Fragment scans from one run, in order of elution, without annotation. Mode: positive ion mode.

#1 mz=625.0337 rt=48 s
strong (>30%): 622.0286
medium (5-30%): 540.0065 623.0317
weak (<5%): 393.9713 455.9875 475.9923 477.9903 558.0168

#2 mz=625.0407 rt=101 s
strong (>30%): 622.0287
medium (5-30%): 540.0071 623.0322
weak (<5%): 393.9728 455.9885 475.9944 477.9904 558.0162

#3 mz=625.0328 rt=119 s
strong (>30%): 622.0287
medium (5-30%): 540.0056 623.0325
weak (<5%): 393.9704 455.9892 475.9933 477.9893 558.0162

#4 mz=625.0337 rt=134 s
strong (>30%): 622.0287
medium (5-30%): 477.9898 540.0070 623.0321
weak (<5%): 393.9700 455.9891 475.9930 558.0181

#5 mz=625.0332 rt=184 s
strong (>30%): 622.0284
medium (5-30%): 540.0057 623.0310
weak (<5%): 393.9713 455.9868 475.9926 477.9897 558.0172

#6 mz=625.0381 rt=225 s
strong (>30%): 622.0292
medium (5-30%): 540.0079 623.0325
weak (<5%): 393.9716 475.9953 477.9904 558.0179

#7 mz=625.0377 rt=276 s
strong (>30%): 622.0287
medium (5-30%): 540.0079 623.0316
weak (<5%): 393.9706 455.9875 475.9948 477.9900 558.0175

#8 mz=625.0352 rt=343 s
strong (>30%): 622.0284
medium (5-30%): 540.0057 623.0322
weak (<5%): 455.9872 475.9941 477.9901 558.0181

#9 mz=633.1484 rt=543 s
strong (>30%): 633.1494
medium (5-30%): 633.0764

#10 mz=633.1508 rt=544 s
strong (>30%): 633.1499
medium (5-30%): 357.0671
weak (<5%): 223.0656

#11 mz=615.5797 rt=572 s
strong (>30%): 615.5801
weak (<5%): 80.9478

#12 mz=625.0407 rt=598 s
strong (>30%): 622.0287
medium (5-30%): 540.0057 623.0322
weak (<5%): 393.9709 455.9871 475.9941 477.9892 558.0166

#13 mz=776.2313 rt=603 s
strong (>30%): 223.0613 299.0636 341.0197 355.0702 356.0718 371.1004
medium (5-30%): 149.0474 266.9996 281.0508 285.0081 357.0686 359.0253 360.0258 429.0893

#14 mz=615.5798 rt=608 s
strong (>30%): 615.5818
medium (5-30%): 540.0051

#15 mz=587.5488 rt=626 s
strong (>30%): 587.5484
weak (<5%): 80.9495 186.9662 558.0229

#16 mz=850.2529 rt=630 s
strong (>30%): 355.0705 356.0717 359.0277 371.1020
medium (5-30%): 223.0627 225.0428 267.0008 281.0500 285.0104 299.0600 341.0169 357.0706 429.0874 445.1204

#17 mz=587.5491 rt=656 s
strong (>30%): 587.5486
medium (5-30%): 587.4811

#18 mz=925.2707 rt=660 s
strong (>30%): 355.0715 356.0719 359.0258 371.1033 429.0848
medium (5-30%): 223.0655 281.0525 285.0112 299.0625 341.0157 357.0707 430.0906 431.0887 445.1207

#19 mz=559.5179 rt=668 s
strong (>30%): 559.5197
medium (5-30%): 559.3827 559.4223

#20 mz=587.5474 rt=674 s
strong (>30%): 587.5482

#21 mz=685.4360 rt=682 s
strong (>30%): 685.4357
weak (<5%): 559.5129

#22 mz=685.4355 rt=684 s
strong (>30%): 685.4359
weak (<5%): 559.5185

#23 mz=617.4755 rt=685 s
strong (>30%): 559.5198 560.5211
medium (5-30%): 393.9719 415.9749 455.9873 477.9876 540.0058 558.0160 561.5239 615.5818
weak (<5%): 391.9691 476.0002

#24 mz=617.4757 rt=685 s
strong (>30%): 540.0086 559.5163 560.5203
medium (5-30%): 455.9888 475.9872 477.9883 558.0201 561.5188 615.5837
weak (<5%): 331.9564 351.9544 393.9651 615.5239

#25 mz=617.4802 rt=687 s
strong (>30%): 477.9911 540.0067 559.5172 560.5237 615.5790
medium (5-30%): 331.9543 393.9707 415.9799 455.9912 475.9924 558.0192 561.5275

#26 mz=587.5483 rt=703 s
strong (>30%): 587.5485
medium (5-30%): 519.2568 585.5414
weak (<5%): 226.9547 520.2581

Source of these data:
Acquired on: maXis
Sample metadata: method: C18 UHPLC maXis positive; run type: blank
Title: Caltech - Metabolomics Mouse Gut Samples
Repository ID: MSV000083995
